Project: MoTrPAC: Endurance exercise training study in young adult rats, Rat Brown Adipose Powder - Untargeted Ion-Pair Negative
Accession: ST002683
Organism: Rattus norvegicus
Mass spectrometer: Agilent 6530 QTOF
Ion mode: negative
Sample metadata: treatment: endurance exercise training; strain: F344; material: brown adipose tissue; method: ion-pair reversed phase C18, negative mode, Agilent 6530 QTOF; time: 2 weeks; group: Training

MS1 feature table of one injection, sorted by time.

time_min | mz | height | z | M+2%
1.46 | 274.061 | 6.5e3 | 1 | -
1.46 | 112.988 | 5.3e3 | - | -
1.46 | 99.010 | 5.0e3 | - | -
1.46 | 226.083 | 4.8e3 | - | -
1.46 | 292.034 | 3.8e3 | - | -
1.46 | 346.055 | 3.3e3 | - | -
1.46 | 431.095 | 3.1e3 | - | -
1.46 | 413.124 | 2.8e3 | - | -
1.46 | 260.149 | 2.3e3 | - | -
1.46 | 434.102 | 2.0e3 | - | -
1.48 | 198.075 | 7.2e3 | - | -
1.48 | 239.115 | 5.4e3 | 1 | -
1.48 | 356.065 | 4.8e3 | - | -
1.48 | 331.119 | 4.3e3 | - | -
1.48 | 343.163 | 4.0e3 | - | -
1.48 | 232.013 | 2.1e3 | - | -
1.48 | 337.134 | 2.0e3 | - | -
1.49 | 316.978 | 2.0e3 | - | -
1.51 | 456.042 | 2.3e3 | - | -
1.51 | 346.057 | 2.1e3 | - | -
1.56 | 669.144 | 2.5e3 | - | -
1.56 | 377.044 | 2.1e3 | - | -
1.59 | 281.031 | 5.1e3 | - | -
1.59 | 486.078 | 3.1e3 | - | -
1.61 | 627.097 | 3.0e3 | - | -
1.61 | 318.984 | 2.4e3 | - | -
1.61 | 665.050 | 2.1e3 | - | -
1.61 | 601.018 | 2.0e3 | - | -
1.63 | 444.032 | 4.4e3 | 1 | -
1.63 | 466.014 | 3.3e3 | 1 | -
1.63 | 298.002 | 3.1e3 | - | -
1.63 | 460.003 | 2.2e3 | - | -
1.64 | 303.013 | 9.1e3 | 1 | -
1.64 | 222.015 | 4.9e3 | - | -
1.64 | 383.097 | 2.9e3 | - | -
1.64 | 379.000 | 2.9e3 | - | -
1.64 | 367.101 | 2.0e3 | - | -
1.66 | 337.956 | 2.9e3 | - | -
1.66 | 255.953 | 2.7e3 | - | -
1.66 | 623.002 | 2.4e3 | - | -
1.66 | 385.015 | 2.2e3 | - | -
1.66 | 395.971 | 2.0e3 | - | -
1.69 | 319.983 | 5.7e3 | - | -
1.69 | 401.986 | 4.4e3 | - | -
1.69 | 419.959 | 2.0e3 | - | -
1.71 | 326.001 | 3.0e3 | - | -
1.73 | 243.063 | 4.4e3 | - | -
1.73 | 308.965 | 2.0e3 | - | -
1.74 | 193.023 | 2.5e3 | - | -
1.76 | 282.054 | 3.2e3 | - | -
1.76 | 491.019 | 2.2e3 | - | -
1.76 | 211.001 | 2.1e3 | - | -
1.76 | 486.013 | 2.0e3 | - | -
1.78 | 324.006 | 4.2e3 | - | -
1.78 | 481.991 | 3.0e3 | - | -
1.79 | 328.108 | 6.9e3 | - | -
1.79 | 406.009 | 5.6e3 | - | -
1.79 | 295.040 | 4.2e3 | - | -
1.79 | 394.053 | 3.8e3 | - | -
1.79 | 401.080 | 3.4e3 | - | -
1.79 | 326.004 | 2.8e3 | - | -
1.81 | 319.077 | 1.0e4 | - | -
1.81 | 388.037 | 9.9e3 | 1 | -
1.81 | 488.012 | 4.6e3 | 1 | 55
1.81 | 233.022 | 3.9e3 | - | -
1.81 | 206.010 | 3.7e3 | - | -
1.81 | 570.013 | 3.2e3 | - | -
1.81 | 311.046 | 3.1e3 | - | -
1.81 | 577.042 | 2.7e3 | - | -
1.81 | 413.035 | 2.6e3 | - | -
1.81 | 408.006 | 2.4e3 | - | -
1.81 | 483.083 | 2.1e3 | - | -
1.81 | 482.082 | 2.0e3 | - | -
1.83 | 470.039 | 6.8e3 | 1 | -
1.83 | 477.066 | 5.6e3 | - | -
1.83 | 395.062 | 5.6e3 | - | -
1.83 | 563.997 | 3.8e3 | - | -
1.83 | 495.038 | 3.7e3 | - | -
1.83 | 559.069 | 3.5e3 | - | -
1.83 | 263.985 | 2.9e3 | - | -
1.83 | 565.994 | 2.6e3 | 1 | -
1.83 | 476.056 | 2.4e3 | - | -
1.83 | 571.023 | 2.0e3 | - | -
1.84 | 464.022 | 3.9e3 | 1 | -
1.84 | 312.050 | 3.8e3 | - | -
1.84 | 546.026 | 3.4e3 | - | -
1.84 | 646.000 | 3.2e3 | 1 | 88
1.84 | 553.049 | 2.5e3 | - | -
1.84 | 728.004 | 2.1e3 | - | -
1.86 | 143.992 | 4.4e3 | - | -
1.86 | 286.105 | 3.7e3 | - | -
1.86 | 552.042 | 3.7e3 | - | -
1.86 | 628.024 | 2.3e3 | - | -
1.88 | 483.988 | 2.4e3 | - | -
1.88 | 410.940 | 2.2e3 | - | -
1.88 | 227.087 | 2.1e3 | - | -
1.91 | 61.990 | 2.9e3 | - | -
1.91 | 632.956 | 2.8e3 | - | -
1.91 | 218.007 | 2.4e3 | - | -
1.91 | 696.990 | 2.2e3 | - | -
1.91 | 572.946 | 2.2e3 | - | -
1.94 | 316.979 | 7.2e3 | - | -
1.94 | 305.023 | 3.9e3 | - | -
1.94 | 574.950 | 3.9e3 | - | -
1.94 | 340.995 | 3.1e3 | - | -
1.94 | 557.973 | 2.5e3 | - | -
1.94 | 475.971 | 2.3e3 | - | -
1.94 | 698.926 | 2.2e3 | - | -
1.96 | 422.998 | 4.3e3 | - | -
1.98 | 434.951 | 4.2e3 | - | -
1.98 | 396.877 | 2.1e3 | - | -
1.99 | 545.016 | 5.5e3 | - | -
1.99 | 580.983 | 3.3e3 | - | -
1.99 | 598.957 | 3.2e3 | - | -
1.99 | 394.962 | 3.1e3 | - | -
1.99 | 318.976 | 3.0e3 | - | -
1.99 | 532.924 | 2.9e3 | - | -
1.99 | 496.968 | 2.9e3 | - | -
1.99 | 658.944 | 2.5e3 | - | -
1.99 | 514.951 | 2.3e3 | - | -
2.01 | 474.969 | 9.0e3 | - | -
2.01 | 592.938 | 3.6e3 | 1 | 61
2.01 | 510.936 | 3.5e3 | - | -
2.01 | 720.975 | 3.3e3 | - | -
2.01 | 576.944 | 3.1e3 | 1 | -
2.01 | 714.958 | 3.0e3 | - | -
2.01 | 374.928 | 2.8e3 | - | -
2.01 | 572.957 | 2.5e3 | - | -
2.01 | 552.887 | 2.5e3 | - | -
2.01 | 587.002 | 2.4e3 | - | -
2.01 | 223.020 | 2.4e3 | - | -
2.01 | 734.929 | 2.2e3 | - | -
2.01 | 512.939 | 2.1e3 | - | -
2.01 | 652.924 | 2.1e3 | - | -
2.01 | 564.989 | 2.0e3 | - | -
2.03 | 556.971 | 9.8e3 | - | -
2.03 | 398.982 | 9.3e3 | 1 | 47
2.03 | 392.966 | 8.0e3 | - | -
2.03 | 456.996 | 7.9e3 | 1 | -
2.03 | 621.001 | 5.0e3 | - | -
2.03 | 476.966 | 4.6e3 | - | -
2.03 | 562.988 | 4.1e3 | - | -
2.03 | 332.975 | 3.6e3 | - | -
2.03 | 656.955 | 3.5e3 | - | -
2.03 | 532.928 | 3.4e3 | - | -
2.03 | 281.997 | 3.0e3 | - | -
2.03 | 293.021 | 2.8e3 | - | -
2.03 | 378.906 | 2.5e3 | - | -
2.03 | 446.002 | 2.2e3 | - | -
2.03 | 469.029 | 2.1e3 | - | -
2.03 | 352.948 | 2.1e3 | - | -
2.03 | 410.946 | 2.1e3 | - | -
2.03 | 450.919 | 2.0e3 | - | -
2.04 | 638.974 | 5.5e3 | - | -
2.04 | 416.977 | 5.0e3 | - | -
2.04 | 414.976 | 4.9e3 | - | -
2.04 | 558.968 | 4.7e3 | - | -
2.04 | 482.983 | 4.6e3 | - | -
2.04 | 492.953 | 4.1e3 | - | -
2.04 | 387.028 | 3.9e3 | - | -
2.04 | 505.001 | 2.9e3 | - | -
2.04 | 315.002 | 2.8e3 | - | -
2.04 | 640.970 | 2.8e3 | - | -
2.04 | 614.983 | 2.6e3 | - | -
2.04 | 732.932 | 2.3e3 | - | -
2.04 | 534.925 | 2.3e3 | - | -
2.04 | 674.939 | 2.2e3 | 1 | -
2.04 | 368.922 | 2.0e3 | - | -
2.06 | 135.031 | 8.9e3 | 1 | -
2.06 | 539.000 | 8.5e3 | 1 | -
2.06 | 498.982 | 5.0e3 | - | -
2.06 | 574.956 | 4.4e3 | - | -
2.06 | 478.998 | 4.2e3 | - | -
2.06 | 516.955 | 4.1e3 | - | -
2.06 | 250.972 | 3.9e3 | - | -
2.06 | 490.965 | 3.8e3 | - | -
2.06 | 321.019 | 3.5e3 | - | -
2.06 | 614.926 | 3.1e3 | - | -
2.06 | 627.018 | 2.9e3 | - | -
2.06 | 252.969 | 2.7e3 | - | -
2.06 | 233.000 | 2.7e3 | - | -
2.06 | 560.995 | 2.5e3 | - | -
2.06 | 796.962 | 2.4e3 | - | -
2.06 | 432.953 | 2.3e3 | - | -
2.06 | 232.870 | 2.3e3 | - | -
2.06 | 550.893 | 2.3e3 | - | -
2.06 | 382.013 | 2.1e3 | - | -
2.06 | 590.940 | 2.1e3 | - | -
2.06 | 518.951 | 2.0e3 | - | -
2.06 | 672.938 | 2.0e3 | - | -
2.06 | 408.962 | 2.0e3 | - | -
2.08 | 397.005 | 7.0e3 | - | -
2.08 | 375.020 | 6.4e3 | - | -
2.08 | 334.974 | 2.9e3 | - | -
2.08 | 703.003 | 2.7e3 | - | -
2.08 | 616.931 | 2.6e3 | - | -
2.08 | 296.901 | 2.5e3 | - | -
2.08 | 512.932 | 2.4e3 | - | -
2.08 | 644.988 | 2.0e3 | - | -
2.09 | 480.985 | 9.7e3 | - | -
